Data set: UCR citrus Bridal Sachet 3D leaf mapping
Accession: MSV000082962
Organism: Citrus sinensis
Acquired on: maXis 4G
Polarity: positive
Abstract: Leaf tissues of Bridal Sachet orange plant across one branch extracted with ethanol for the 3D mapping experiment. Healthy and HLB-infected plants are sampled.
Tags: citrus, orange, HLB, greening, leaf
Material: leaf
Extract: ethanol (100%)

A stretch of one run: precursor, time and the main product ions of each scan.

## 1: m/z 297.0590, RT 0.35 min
| m/z | rel. int. |
|---|---|
| 105.0315 | 999 |
| 106.0357 | 55 |
| 113.0206 | 57 |
| 117.0506 | 104 |
| 119.0303 | 49 |
| 119.0674 | 53 |
| 155.0229 | 70 |
| 165.0151 | 57 |
| 183.0633 | 68 |
| 193.9848 | 51 |
| 211.0212 | 57 |
| 215.1806 | 53 |
| 234.0663 | 75 |
| 297.0618 | 158 |

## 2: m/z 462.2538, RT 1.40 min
| m/z | rel. int. |
|---|---|
| 89.0614 | 76 |
| 133.0866 | 123 |
| 177.1109 | 64 |
| 195.1219 | 56 |
| 265.1424 | 36 |
| 283.1740 | 999 |
| 283.2115 | 30 |
| 284.1778 | 112 |
| 285.1806 | 98 |
| 285.2097 | 21 |
| 322.1045 | 21 |
| 425.1909 | 21 |
| 445.2341 | 30 |
| 462.2524 | 145 |

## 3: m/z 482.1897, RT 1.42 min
| m/z | rel. int. |
|---|---|
| 136.0774 | 76 |
| 145.0528 | 44 |
| 177.0503 | 96 |
| 214.0618 | 43 |
| 220.1374 | 44 |
| 261.1269 | 108 |
| 278.0950 | 47 |
| 293.0184 | 60 |
| 319.1368 | 999 |
| 320.1390 | 151 |
| 423.1818 | 47 |
| 462.1567 | 40 |
| 463.1755 | 72 |
| 482.1923 | 303 |

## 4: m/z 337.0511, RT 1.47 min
| m/z | rel. int. |
|---|---|
| 133.0826 | 55 |
| 142.0630 | 49 |
| 143.0732 | 47 |
| 151.1120 | 47 |
| 157.0650 | 51 |
| 170.0519 | 49 |
| 195.0998 | 79 |
| 216.1150 | 83 |
| 235.1633 | 49 |
| 268.0347 | 57 |
| 269.1820 | 53 |
| 318.0698 | 53 |
| 335.0574 | 51 |
| 337.0506 | 999 |

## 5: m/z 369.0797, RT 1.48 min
| m/z | rel. int. |
|---|---|
| 97.0661 | 91 |
| 120.0815 | 101 |
| 127.0370 | 214 |
| 130.0836 | 106 |
| 145.0294 | 304 |
| 145.0480 | 136 |
| 147.0532 | 106 |
| 149.0606 | 116 |
| 151.1095 | 121 |
| 152.0995 | 108 |
| 153.1329 | 93 |
| 177.0524 | 999 |
| 178.0597 | 133 |
| 249.0748 | 123 |

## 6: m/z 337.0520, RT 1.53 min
| m/z | rel. int. |
|---|---|
| 79.0567 | 74 |
| 105.0440 | 64 |
| 126.0929 | 74 |
| 141.1307 | 64 |
| 147.0443 | 72 |
| 188.0682 | 79 |
| 215.0156 | 112 |
| 269.0882 | 66 |
| 297.0215 | 59 |
| 305.1086 | 59 |
| 319.0249 | 84 |
| 319.0509 | 84 |
| 319.2957 | 72 |
| 337.0515 | 999 |

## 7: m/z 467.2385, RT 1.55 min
| m/z | rel. int. |
|---|---|
| 143.0735 | 133 |
| 160.0765 | 126 |
| 168.1004 | 91 |
| 177.0557 | 178 |
| 195.0827 | 94 |
| 202.0872 | 101 |
| 220.0979 | 91 |
| 269.1212 | 94 |
| 303.1531 | 104 |
| 329.0506 | 120 |
| 413.1054 | 94 |
| 443.0998 | 101 |
| 465.1939 | 240 |
| 467.2383 | 999 |

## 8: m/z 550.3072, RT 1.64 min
| m/z | rel. int. |
|---|---|
| 89.0612 | 109 |
| 133.0848 | 369 |
| 135.1197 | 44 |
| 159.9962 | 54 |
| 200.0419 | 52 |
| 207.0730 | 51 |
| 283.1708 | 154 |
| 371.2283 | 999 |
| 372.2297 | 146 |
| 373.2256 | 44 |
| 409.0811 | 45 |
| 420.0057 | 46 |
| 548.2660 | 91 |
| 550.3064 | 569 |

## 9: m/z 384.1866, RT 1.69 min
| m/z | rel. int. |
|---|---|
| 117.0334 | 222 |
| 119.0698 | 142 |
| 138.0495 | 142 |
| 145.0200 | 253 |
| 145.0486 | 157 |
| 150.1087 | 119 |
| 168.0779 | 126 |
| 174.0547 | 119 |
| 177.0527 | 999 |
| 178.0531 | 188 |
| 207.0728 | 126 |
| 207.1325 | 256 |
| 245.1002 | 371 |
| 367.1394 | 176 |

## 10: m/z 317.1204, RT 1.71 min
| m/z | rel. int. |
|---|---|
| 102.0913 | 57 |
| 105.0337 | 205 |
| 111.1152 | 42 |
| 119.0344 | 64 |
| 123.1032 | 47 |
| 154.0802 | 62 |
| 157.0857 | 40 |
| 175.0389 | 42 |
| 193.0735 | 44 |
| 196.9920 | 47 |
| 223.0886 | 49 |
| 245.0764 | 47 |
| 283.1036 | 49 |
| 317.1170 | 999 |

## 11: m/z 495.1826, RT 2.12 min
| m/z | rel. int. |
|---|---|
| 121.1019 | 192 |
| 149.0944 | 150 |
| 150.0916 | 109 |
| 167.1063 | 122 |
| 173.0202 | 109 |
| 180.0520 | 115 |
| 189.0974 | 131 |
| 289.0505 | 186 |
| 290.0566 | 141 |
| 311.1466 | 560 |
| 312.1502 | 147 |
| 480.2216 | 118 |
| 493.2435 | 115 |
| 495.1789 | 999 |

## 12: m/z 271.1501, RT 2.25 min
| m/z | rel. int. |
|---|---|
| 109.0318 | 43 |
| 133.1019 | 48 |
| 145.0666 | 50 |
| 173.0056 | 38 |
| 179.0632 | 43 |
| 201.0848 | 39 |
| 213.0004 | 39 |
| 218.0680 | 41 |
| 237.1297 | 61 |
| 247.0888 | 97 |
| 247.1317 | 68 |
| 263.0708 | 64 |
| 265.0969 | 41 |
| 271.1473 | 999 |

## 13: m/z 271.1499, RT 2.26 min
| m/z | rel. int. |
|---|---|
| 81.0338 | 34 |
| 120.0365 | 23 |
| 121.0260 | 34 |
| 121.1043 | 25 |
| 161.0555 | 44 |
| 176.9780 | 25 |
| 189.0750 | 25 |
| 209.0849 | 38 |
| 219.0864 | 65 |
| 243.0907 | 26 |
| 247.0924 | 86 |
| 248.0894 | 33 |
| 249.1167 | 45 |
| 271.1509 | 999 |

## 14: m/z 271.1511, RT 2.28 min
| m/z | rel. int. |
|---|---|
| 85.0288 | 27 |
| 107.0925 | 22 |
| 158.9700 | 21 |
| 161.0539 | 28 |
| 161.1295 | 22 |
| 193.1177 | 22 |
| 201.0284 | 19 |
| 204.0326 | 26 |
| 209.0304 | 22 |
| 233.1198 | 23 |
| 237.1011 | 22 |
| 247.0816 | 73 |
| 252.0945 | 40 |
| 271.1510 | 999 |

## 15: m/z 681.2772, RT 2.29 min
| m/z | rel. int. |
|---|---|
| 177.0525 | 123 |
| 255.1210 | 134 |
| 259.1085 | 519 |
| 260.1071 | 114 |
| 301.1177 | 533 |
| 313.1133 | 161 |
| 319.1270 | 779 |
| 320.1307 | 288 |
| 335.1288 | 129 |
| 337.1373 | 999 |
| 338.1430 | 219 |
| 345.1456 | 209 |
| 361.0888 | 560 |
| 663.2532 | 116 |

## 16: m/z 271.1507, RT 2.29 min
| m/z | rel. int. |
|---|---|
| 110.0601 | 11 |
| 159.0188 | 12 |
| 167.0803 | 11 |
| 189.2199 | 21 |
| 205.0980 | 11 |
| 213.0951 | 12 |
| 223.1063 | 11 |
| 235.0550 | 16 |
| 237.0264 | 14 |
| 243.0919 | 16 |
| 247.0805 | 38 |
| 250.0678 | 18 |
| 252.0974 | 28 |
| 271.1518 | 999 |

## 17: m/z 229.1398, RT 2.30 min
| m/z | rel. int. |
|---|---|
| 112.9832 | 65 |
| 115.0744 | 69 |
| 124.1207 | 37 |
| 145.0511 | 62 |
| 155.1039 | 52 |
| 159.9678 | 46 |
| 163.9374 | 37 |
| 182.0735 | 46 |
| 191.0178 | 48 |
| 213.1163 | 42 |
| 214.0312 | 67 |
| 220.0346 | 42 |
| 229.1400 | 999 |

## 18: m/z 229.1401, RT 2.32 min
| m/z | rel. int. |
|---|---|
| 87.0455 | 64 |
| 153.9549 | 102 |
| 163.9385 | 45 |
| 186.9535 | 53 |
| 193.1189 | 72 |
| 202.0858 | 61 |
| 219.0108 | 68 |
| 229.1394 | 999 |

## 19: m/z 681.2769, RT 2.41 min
| m/z | rel. int. |
|---|---|
| 122.0595 | 99 |
| 204.0640 | 329 |
| 241.0946 | 93 |
| 259.1059 | 693 |
| 301.1149 | 655 |
| 302.1234 | 187 |
| 313.1135 | 136 |
| 319.1249 | 779 |
| 320.1220 | 138 |
| 337.1376 | 999 |
| 338.1458 | 281 |
| 339.1411 | 92 |
| 663.2598 | 147 |
| 664.2626 | 122 |

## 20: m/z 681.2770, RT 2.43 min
| m/z | rel. int. |
|---|---|
| 122.0580 | 94 |
| 140.0699 | 140 |
| 204.0645 | 89 |
| 214.0857 | 185 |
| 259.1035 | 391 |
| 301.1154 | 604 |
| 302.1165 | 91 |
| 319.1238 | 719 |
| 337.1367 | 999 |
| 338.1380 | 117 |
| 345.1434 | 123 |
| 526.2167 | 272 |
| 663.2629 | 111 |
| 681.2682 | 100 |

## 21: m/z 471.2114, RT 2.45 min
| m/z | rel. int. |
|---|---|
| 103.0754 | 76 |
| 127.0374 | 106 |
| 153.0148 | 61 |
| 160.0816 | 94 |
| 161.0876 | 57 |
| 206.1198 | 70 |
| 207.1323 | 55 |
| 223.1314 | 67 |
| 373.1580 | 55 |
| 376.9612 | 61 |
| 426.1502 | 102 |
| 450.2589 | 55 |
| 469.6687 | 76 |
| 471.2142 | 999 |

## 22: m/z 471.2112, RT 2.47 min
| m/z | rel. int. |
|---|---|
| 89.0581 | 134 |
| 103.0387 | 118 |
| 127.0408 | 139 |
| 149.0939 | 88 |
| 160.0743 | 195 |
| 225.1444 | 134 |
| 225.1716 | 99 |
| 231.0471 | 208 |
| 273.1240 | 91 |
| 303.0696 | 102 |
| 393.1184 | 96 |
| 466.1875 | 104 |
| 469.2379 | 216 |
| 471.2139 | 999 |

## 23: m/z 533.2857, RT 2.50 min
| m/z | rel. int. |
|---|---|
| 133.0844 | 184 |
| 147.1124 | 105 |
| 160.0761 | 116 |
| 163.0604 | 105 |
| 185.0907 | 127 |
| 205.1343 | 113 |
| 214.0951 | 103 |
| 278.0956 | 119 |
| 517.3187 | 265 |
| 530.1948 | 111 |
| 530.7383 | 105 |
| 531.2289 | 116 |
| 531.2816 | 122 |
| 533.2867 | 999 |

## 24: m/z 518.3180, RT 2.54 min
| m/z | rel. int. |
|---|---|
| 89.0574 | 438 |
| 93.0698 | 573 |
| 127.1175 | 460 |
| 133.0864 | 561 |
| 160.0723 | 999 |
| 167.1084 | 415 |
| 207.0681 | 741 |
| 219.1795 | 550 |
| 256.0732 | 550 |
| 283.0609 | 427 |
| 385.1159 | 471 |
| 483.2542 | 561 |
| 516.2208 | 449 |
| 518.3135 | 550 |

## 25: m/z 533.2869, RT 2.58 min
| m/z | rel. int. |
|---|---|
| 147.1148 | 121 |
| 149.0995 | 96 |
| 157.0981 | 99 |
| 160.0744 | 184 |
| 200.1148 | 88 |
| 207.0631 | 176 |
| 297.0396 | 91 |
| 361.1290 | 173 |
| 370.1184 | 91 |
| 517.3157 | 250 |
| 530.2108 | 99 |
| 531.2455 | 350 |
| 531.2919 | 132 |
| 533.2854 | 999 |

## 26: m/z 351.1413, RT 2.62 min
| m/z | rel. int. |
|---|---|
| 101.0572 | 112 |
| 105.0663 | 224 |
| 126.9989 | 468 |
| 127.0372 | 412 |
| 199.0688 | 148 |
| 206.0842 | 120 |
| 237.0181 | 140 |
| 247.1275 | 899 |
| 265.1448 | 420 |
| 271.0579 | 867 |
| 272.0725 | 116 |
| 327.6649 | 132 |
| 341.0713 | 264 |
| 351.1392 | 999 |

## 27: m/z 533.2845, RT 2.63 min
| m/z | rel. int. |
|---|---|
| 121.1003 | 64 |
| 123.1172 | 32 |
| 128.0705 | 30 |
| 132.0437 | 32 |
| 146.0538 | 30 |
| 147.1117 | 26 |
| 149.0983 | 26 |
| 160.0765 | 99 |
| 163.0536 | 25 |
| 291.0670 | 28 |
| 367.1117 | 36 |
| 470.2183 | 41 |
| 517.3096 | 33 |
| 533.2889 | 999 |

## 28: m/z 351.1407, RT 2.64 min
| m/z | rel. int. |
|---|---|
| 95.0869 | 82 |
| 126.9993 | 522 |
| 137.1011 | 82 |
| 179.0730 | 106 |
| 180.1163 | 103 |
| 191.0579 | 82 |
| 207.0625 | 84 |
| 229.1427 | 79 |
| 237.0261 | 117 |
| 247.1294 | 798 |
| 265.1467 | 248 |
| 271.0677 | 161 |
| 318.0651 | 87 |
| 351.1419 | 999 |

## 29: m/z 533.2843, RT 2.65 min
| m/z | rel. int. |
|---|---|
| 89.0615 | 70 |
| 103.0754 | 114 |
| 111.0436 | 57 |
| 147.1006 | 70 |
| 160.0754 | 114 |
| 191.0799 | 82 |
| 191.1245 | 55 |
| 207.0655 | 77 |
| 303.0623 | 65 |
| 336.0888 | 58 |
| 367.1186 | 104 |
| 517.3253 | 322 |
| 518.3221 | 177 |
| 533.2870 | 999 |

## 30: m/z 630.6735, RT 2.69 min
| m/z | rel. int. |
|---|---|
| 129.0546 | 76 |
| 147.0628 | 59 |
| 153.0171 | 135 |
| 177.0540 | 108 |
| 263.0531 | 77 |
| 303.0864 | 999 |
| 304.0890 | 346 |
| 331.0952 | 63 |
| 359.0459 | 56 |
| 449.1426 | 200 |
| 465.1371 | 168 |
| 476.1130 | 142 |
| 627.3508 | 51 |
| 630.6752 | 98 |
